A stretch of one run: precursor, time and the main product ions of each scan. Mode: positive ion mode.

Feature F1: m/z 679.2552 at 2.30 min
strong (>30%): 337.107 365.138
medium (5-30%): 338.108 366.142
weak (<5%): 185.082 243.097 284.078 285.064 366.073 367.142 391.090 622.027

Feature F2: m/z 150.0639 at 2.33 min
strong (>30%): 105.035
medium (5-30%): 77.039 95.049 106.039
weak (<5%): 89.038 123.082

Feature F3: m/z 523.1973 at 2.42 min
strong (>30%): 337.109 338.111
medium (5-30%): 209.078 261.067 283.151
weak (<5%): 217.084 267.120 281.140 285.076 311.147 365.134

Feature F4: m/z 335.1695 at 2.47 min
strong (>30%): 105.034 149.060 150.064 303.143
medium (5-30%): 106.038 151.064 197.015 215.024 303.103 304.148 335.169
weak (<5%): 136.081

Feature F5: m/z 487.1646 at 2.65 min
strong (>30%): 209.080 301.075
medium (5-30%): 302.078 303.074
weak (<5%): 210.083 217.077 226.027 241.140 243.056 261.065 299.127

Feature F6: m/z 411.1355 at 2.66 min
strong (>30%): 261.067 391.196 409.206
medium (5-30%): 209.080 217.076 225.046 225.111 243.055 262.070 392.200
weak (<5%): 105.035 181.054 199.064 207.032 227.096 235.089 244.063 279.088 365.147 393.203 411.137

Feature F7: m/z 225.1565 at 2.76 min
strong (>30%): 96.068 179.156 207.151
medium (5-30%): 91.055 95.061 105.033 105.071 109.076 149.063 149.099 175.038 180.158 208.154 215.023
weak (<5%): 98.977 121.068

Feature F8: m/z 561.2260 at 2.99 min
strong (>30%): 231.056 249.067 387.136
medium (5-30%): 213.045 250.070 388.139 405.147
weak (<5%): 232.060 251.070 267.078 389.141 391.130

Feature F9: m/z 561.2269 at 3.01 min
strong (>30%): 231.056 249.067 387.136
medium (5-30%): 213.045 250.070 388.140 405.147
weak (<5%): 232.060 251.070 267.077 272.082 305.093 311.146 337.105 389.143 391.131 406.152

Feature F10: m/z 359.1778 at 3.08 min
strong (>30%): 217.077 235.088
medium (5-30%): 105.036 163.077 181.055 199.066 215.062 218.081 233.073 236.090
weak (<5%): 106.039 197.050 200.068 203.062 219.077 234.075 237.061 237.091 240.090 253.100 359.178

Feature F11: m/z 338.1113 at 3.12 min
strong (>30%): 105.035 181.053 233.074 338.113
medium (5-30%): 85.066 98.976 99.045 107.053 111.080 149.066 167.073 170.060 215.026 232.070 318.162

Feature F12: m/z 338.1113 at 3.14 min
strong (>30%): 105.036 181.052 277.195 323.203 338.113
medium (5-30%): 109.066 149.064 167.074 207.102 215.064 225.099 233.074 234.082

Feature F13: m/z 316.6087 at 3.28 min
strong (>30%): 105.035 149.061
medium (5-30%): 150.064
weak (<5%): 77.041 95.051 98.976 106.039 147.000 151.041 151.067 159.081 167.073 177.056 181.053 187.077 211.078 249.115

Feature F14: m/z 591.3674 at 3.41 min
strong (>30%): 89.061 133.088 267.159 319.112
medium (5-30%): 177.116 225.078 261.047 268.164 275.093 285.136 287.111 301.101 301.135 317.068 325.201 326.209 329.162 333.136 337.109 346.120 349.168 351.186

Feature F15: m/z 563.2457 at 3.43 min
strong (>30%): 301.101 319.111
medium (5-30%): 245.073 263.084 320.114 563.245
weak (<5%): 227.062 246.076 247.097 264.086 267.160 281.095 302.105 305.140 321.115 337.115 342.127

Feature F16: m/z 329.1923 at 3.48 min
strong (>30%): 149.062 211.077 237.095 241.089
medium (5-30%): 89.061 105.036 191.088 195.082 199.077 209.100 212.082 219.083 220.090 223.078 225.057 238.099 242.091 249.094 257.099 275.112 293.124 311.133

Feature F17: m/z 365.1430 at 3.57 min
strong (>30%): 365.139
medium (5-30%): 105.034 107.051 146.041 147.119 149.060 159.073 165.085 177.096 193.084 197.017 215.027 231.054 233.073 243.102 245.073 249.121 263.086 281.191 347.196 349.204 363.183

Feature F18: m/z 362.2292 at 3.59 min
strong (>30%): 73.031 89.062 105.035 133.088 163.078
medium (5-30%): 58.047 80.057 87.048 97.066 102.070 107.050 124.084 125.099 146.096 164.080 177.115 245.078
weak (<5%): 90.063 106.037 111.075 167.071 171.106

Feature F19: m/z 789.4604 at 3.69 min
strong (>30%): 789.459
weak (<5%): 107.052 133.089 151.042 177.119 267.084 287.064 297.154 383.180 496.203 786.509

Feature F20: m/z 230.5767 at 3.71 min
strong (>30%): 105.036 149.063 179.005 197.016 215.027
medium (5-30%): 77.041 95.051 106.040 150.066 160.994 163.031 198.020 216.030
weak (<5%): 100.993 117.003 119.004 137.015 145.021 180.009 181.043 217.031 219.023

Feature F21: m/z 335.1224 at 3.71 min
strong (>30%): 105.036 197.016 215.027 230.075 267.060 285.070
medium (5-30%): 106.040 145.020 149.063 160.994 163.031 179.005 181.042 207.058 225.069 249.049 286.074
weak (<5%): 95.051 216.031 231.077 233.038 268.063

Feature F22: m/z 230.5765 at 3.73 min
strong (>30%): 105.036 149.063 179.006 197.016 215.027
medium (5-30%): 77.041 95.051 106.040 150.066 160.995 163.031 198.019 216.030
weak (<5%): 56.968 100.994 117.004 119.004 137.015 145.021 180.010 181.043 219.020

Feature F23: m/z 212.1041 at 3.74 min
strong (>30%): 105.036 149.063
medium (5-30%): 77.041 95.051 106.040 150.066

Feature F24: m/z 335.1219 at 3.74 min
strong (>30%): 105.036 197.016 215.027 230.075 267.060 285.070
medium (5-30%): 106.039 145.020 149.063 150.067 160.995 163.031 179.005 181.042 207.059 216.031 225.070 233.040 249.047 286.074
weak (<5%): 231.079 268.063

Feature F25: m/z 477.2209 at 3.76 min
strong (>30%): 237.096 279.143 297.155
medium (5-30%): 199.079 211.079 213.096 223.080 224.083 225.095 238.101 251.112 261.133 280.148 298.158
weak (<5%): 99.083 197.065 219.083 233.100 250.104 252.115 262.135 265.146

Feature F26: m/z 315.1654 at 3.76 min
strong (>30%): 105.036 149.063
medium (5-30%): 150.066 195.085 199.079 211.079 213.094 223.080 225.095 233.102 237.096 251.110 261.133 279.144
weak (<5%): 106.039 197.063 210.072 212.082 219.084 224.083 238.103 250.103

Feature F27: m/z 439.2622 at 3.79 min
strong (>30%): 89.062 133.089 177.115 233.083
medium (5-30%): 73.032 80.058 87.046 102.070 124.083 131.072 144.080 231.105 301.102 437.256
weak (<5%): 90.065 111.076 166.092 181.052 221.146 234.088 247.088 283.029

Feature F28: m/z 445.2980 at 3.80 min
strong (>30%): 233.083
medium (5-30%): 89.062 133.089 177.113 234.088 301.103 319.114 425.230
weak (<5%): 102.070 144.081 149.062 207.056 218.102 231.105 235.090 240.118 247.090 251.085 277.098 283.086 285.068 302.106

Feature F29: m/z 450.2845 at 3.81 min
strong (>30%): 89.062 133.089 177.116
medium (5-30%): 58.046 73.031 80.056 87.046 90.065 102.070 105.035 117.095 124.083 134.093 144.082 146.100 155.103 233.080 247.089 289.109 301.105 447.242 447.750

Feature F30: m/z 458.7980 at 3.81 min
strong (>30%): 89.062 133.089 177.116
medium (5-30%): 73.031 80.057 87.047 102.071 124.084 131.073 144.080 146.097 155.103 221.143 233.083 251.167 301.101
weak (<5%): 134.092 149.063 166.094 175.103 178.121 302.104

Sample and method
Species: Homo sapiens
Acquired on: maXis
Study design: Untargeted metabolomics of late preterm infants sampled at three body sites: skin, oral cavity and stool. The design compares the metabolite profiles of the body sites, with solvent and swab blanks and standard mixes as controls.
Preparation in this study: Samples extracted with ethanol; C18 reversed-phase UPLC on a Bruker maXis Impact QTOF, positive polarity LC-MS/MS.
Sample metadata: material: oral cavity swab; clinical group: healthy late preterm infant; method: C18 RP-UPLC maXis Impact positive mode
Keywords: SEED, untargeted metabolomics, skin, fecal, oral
